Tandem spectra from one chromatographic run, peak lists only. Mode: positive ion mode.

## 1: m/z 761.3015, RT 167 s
TOP	299.138
HIGH	184.074, 475.169
MID	300.142, 476.172
LOW	185.078, 241.132, 254.246, 301.149, 457.156, 477.177

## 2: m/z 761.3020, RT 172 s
TOP	299.138, 475.170
HIGH	184.073
MID	300.141, 457.160, 476.171
LOW	241.132, 301.151, 458.161, 477.181

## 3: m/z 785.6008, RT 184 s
TOP	370.295
MID	184.074, 371.298, 468.307
LOW	85.028, 104.107, 311.220, 372.301, 469.310

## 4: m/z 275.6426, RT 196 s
TOP	184.073
HIGH	104.105, 190.962, 216.980
MID	112.989, 136.933, 149.015, 154.941, 162.949, 163.015, 167.020, 198.968, 208.925, 208.975, 210.969, 214.936, 233.924, 234.985, 240.005, 240.099, 256.006, 272.984

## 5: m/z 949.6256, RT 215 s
TOP	496.340
HIGH	184.074
MID	104.107, 497.343
LOW	185.077, 478.330, 498.343

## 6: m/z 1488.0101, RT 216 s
TOP	496.341
HIGH	991.672
MID	497.344, 992.676
LOW	104.107, 184.074, 478.329, 498.344, 599.439, 993.678

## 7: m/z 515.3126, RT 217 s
TOP	459.248
HIGH	104.107
MID	146.982, 313.273, 460.252
LOW	86.096, 164.991, 415.223, 478.328

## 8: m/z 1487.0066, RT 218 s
TOP	496.340
HIGH	991.672
MID	497.344, 992.675
LOW	104.107, 184.074, 478.329, 498.346, 599.439, 993.678

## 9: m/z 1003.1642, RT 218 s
TOP	496.339, 518.321
HIGH	104.107, 184.074
MID	459.249, 497.343, 519.324, 991.671
LOW	460.252, 478.328, 498.346, 508.338, 510.353, 992.674

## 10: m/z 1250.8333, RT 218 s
TOP	496.340, 518.322
HIGH	104.107
MID	184.074, 459.250, 497.343, 519.326, 991.672, 992.674, 1013.656, 1014.659
LOW	460.254, 478.326, 498.345, 510.354, 520.324, 599.444, 760.580, 991.558, 993.679

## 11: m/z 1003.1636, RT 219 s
TOP	496.338, 518.322
HIGH	104.107, 184.073
MID	459.248, 460.253, 497.342, 519.322
LOW	86.096, 105.110, 185.079, 459.197, 461.255, 478.327, 498.343, 508.339, 509.335, 510.356, 520.325, 991.669, 992.679, 993.680

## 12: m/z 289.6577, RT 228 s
TOP	184.075
HIGH	104.106
MID	93.073, 98.985, 125.001, 136.931, 149.013, 154.933, 162.950, 163.014, 167.025, 196.926, 198.115, 214.939, 216.977, 232.947, 237.994, 238.996, 240.103, 246.988, 254.980, 256.004

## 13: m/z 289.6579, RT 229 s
TOP	184.073
HIGH	216.980
MID	86.098, 104.107, 112.991, 118.921, 124.999, 131.000, 136.930, 149.012, 162.945, 167.022, 172.955, 180.957, 185.075, 190.964, 198.110, 198.966, 210.975, 214.943, 233.914, 240.102

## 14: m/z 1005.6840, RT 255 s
TOP	524.369
HIGH	184.073, 525.373
MID	104.107
LOW	506.358, 526.372

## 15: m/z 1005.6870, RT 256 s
TOP	524.370
HIGH	184.073
MID	104.107, 525.373
LOW	185.078, 506.361, 507.366, 526.374, 546.355

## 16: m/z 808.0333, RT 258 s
TOP	184.073, 487.278, 546.352
HIGH	104.107, 488.281, 547.356
MID	105.110, 146.981, 341.302, 543.347
LOW	86.097, 89.060, 124.999, 185.076, 443.245, 489.286, 524.372, 525.355, 543.844, 548.290, 548.355, 805.527

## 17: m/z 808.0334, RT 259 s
TOP	184.074, 487.278, 546.351
HIGH	104.107, 547.355
MID	146.982, 488.283
LOW	105.109, 164.992, 185.081, 198.085, 240.101, 487.207, 489.283, 524.368, 543.327, 543.848, 544.341, 544.836, 805.021, 806.042

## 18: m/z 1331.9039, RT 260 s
TOP	546.354
HIGH	104.106
MID	184.072, 487.279, 524.369, 547.354, 1069.716, 1070.719
LOW	86.097, 488.282, 525.374, 538.387, 548.355, 1067.194, 1067.709, 1071.719

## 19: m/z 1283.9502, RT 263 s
TOP	184.073
HIGH	524.369
MID	760.583, 761.587, 1283.935
LOW	104.106, 185.077, 506.361, 525.372, 546.352, 547.354, 550.392, 762.589

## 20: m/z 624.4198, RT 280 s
TOP	622.028
MID	540.007
LOW	165.091, 331.957, 393.971, 413.976, 415.973, 475.992, 477.988, 558.022

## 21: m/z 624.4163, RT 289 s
TOP	622.028
MID	165.091, 540.005
LOW	393.972, 413.976, 475.995, 477.990, 541.008, 558.015

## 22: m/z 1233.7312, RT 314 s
TOP	204.087, 366.140
HIGH	186.077
MID	144.062, 168.065, 184.075, 205.094, 367.143, 526.496
LOW	126.052, 146.980, 204.014, 248.132, 300.307, 366.188, 368.142, 375.808, 416.277, 527.490, 544.498, 545.492, 906.368

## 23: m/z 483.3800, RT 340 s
TOP	483.379
LOW	124.998, 133.082, 168.015, 223.978, 271.208, 321.281, 322.295, 333.185, 383.300, 398.099, 451.245, 481.321

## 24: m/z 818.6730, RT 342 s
TOP	184.074
MID	264.267, 282.278, 300.290, 620.590, 638.609, 639.611
LOW	185.078, 186.081, 252.267, 265.259, 266.251, 283.281, 283.992, 302.295, 338.339, 356.349, 602.587, 621.605, 656.620, 657.618, 794.567

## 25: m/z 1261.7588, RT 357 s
TOP	204.087, 366.140
HIGH	186.077
MID	144.065, 205.090, 367.143
LOW	138.056, 168.064, 187.079, 188.078, 554.512, 572.519, 573.529

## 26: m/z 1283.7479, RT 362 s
TOP	1283.748
MID	204.089, 366.133
LOW	124.843, 144.063, 145.052, 168.070, 186.077, 187.082, 199.160, 205.094, 305.969, 367.135, 368.112, 722.505, 780.477, 782.559, 792.548, 810.289, 830.537, 1280.751

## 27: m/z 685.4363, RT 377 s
TOP	685.434
MID	184.072
LOW	69.993, 104.107, 123.120, 124.987, 165.939, 197.080, 202.099, 234.162, 252.828, 282.281, 283.170, 327.204, 389.268, 542.507, 552.329, 608.407, 625.423

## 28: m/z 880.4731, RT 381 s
TOP	305.981
MID	104.106, 268.001, 283.999, 322.018, 880.478
LOW	95.104, 121.100, 181.988, 226.010, 263.237, 265.990, 269.003, 270.011, 285.005, 299.070, 306.982, 308.003, 342.037, 575.508, 577.477, 878.496

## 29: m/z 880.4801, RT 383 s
TOP	305.982
HIGH	880.473
MID	104.108, 283.016, 283.996, 286.002, 305.931, 306.982
LOW	93.064, 151.076, 184.070, 246.948, 288.986, 303.973, 307.981, 323.995, 429.286, 566.264, 577.515, 723.474, 778.529, 878.453

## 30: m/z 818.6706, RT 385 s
TOP	184.074
HIGH	638.609
MID	185.078, 264.275, 282.283, 283.290, 301.310, 639.615
LOW	146.982, 162.959, 189.075, 264.241, 266.253, 270.288, 284.277, 337.252, 356.354, 430.227, 602.582, 610.512, 620.607, 723.490

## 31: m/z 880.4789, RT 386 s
TOP	305.980
HIGH	880.480
MID	104.108, 184.073, 268.004, 283.999, 303.983, 306.982
LOW	95.089, 102.091, 135.909, 239.091, 246.884, 262.942, 266.006, 284.990, 300.276, 307.992, 490.261, 546.214, 576.450, 878.588

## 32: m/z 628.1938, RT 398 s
TOP	223.064, 299.062, 355.069
HIGH	225.043, 285.009, 356.071, 359.028
MID	167.056, 224.065, 266.998, 281.053, 286.011, 297.081, 300.064, 301.060, 303.021, 357.068, 360.030, 361.028, 371.100, 373.083, 429.088

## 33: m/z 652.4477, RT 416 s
TOP	218.154, 435.299
HIGH	436.302
MID	219.157
LOW	178.124, 220.159, 264.844, 437.307

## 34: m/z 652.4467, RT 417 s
TOP	218.154, 435.300
MID	219.158, 436.303
LOW	437.304

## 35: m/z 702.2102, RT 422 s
TOP	299.062, 355.069
HIGH	223.061, 285.010, 356.068, 359.028
MID	167.053, 184.075, 224.066, 225.042, 281.052, 300.064, 303.021, 341.020, 357.067, 360.030, 361.025, 371.102, 373.079, 429.087, 445.120
LOW	430.085

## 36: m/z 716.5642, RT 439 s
TOP	264.269
HIGH	184.073
MID	252.267, 265.270, 282.281, 506.494, 518.490, 536.493
LOW	95.083, 111.115, 164.923, 177.163, 226.019, 232.910, 247.245, 248.248, 265.175, 266.280, 503.308, 519.490, 575.509, 699.543

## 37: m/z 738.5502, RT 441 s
TOP	738.548
MID	184.075
LOW	103.079, 115.073, 117.075, 133.082, 164.010, 164.925, 177.126, 201.129, 235.117, 265.150, 273.170, 291.215, 416.221, 472.779, 509.675, 583.408, 600.911, 679.456, 735.992, 736.524

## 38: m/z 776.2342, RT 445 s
TOP	223.064, 355.070
HIGH	299.063, 356.070, 359.029, 371.099, 429.086
MID	146.983, 167.057, 184.076, 225.046, 281.049, 285.007, 286.008, 301.058, 303.016, 357.065, 360.030, 372.100, 373.081, 430.090, 445.118

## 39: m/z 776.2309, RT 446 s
TOP	299.061, 355.070
HIGH	223.066, 285.010, 356.071, 359.029, 371.101
MID	167.056, 224.065, 225.046, 281.052, 300.061, 301.059, 303.021, 341.020, 357.068, 360.031, 372.100, 373.082, 429.088, 430.092
LOW	297.084

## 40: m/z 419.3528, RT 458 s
TOP	153.055
MID	154.057
LOW	123.120, 125.061, 127.069, 141.052, 164.965, 323.258, 417.253, 419.348

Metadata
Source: Mus musculus
Instrument: impact
Study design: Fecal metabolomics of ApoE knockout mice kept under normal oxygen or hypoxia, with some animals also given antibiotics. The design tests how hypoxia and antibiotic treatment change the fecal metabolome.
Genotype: ApoE knockout
Material: feces
Data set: ApoE-Knockout Mice Hypoxia Antibiotics
Tags: Fecal, Mouse, Hypoxia
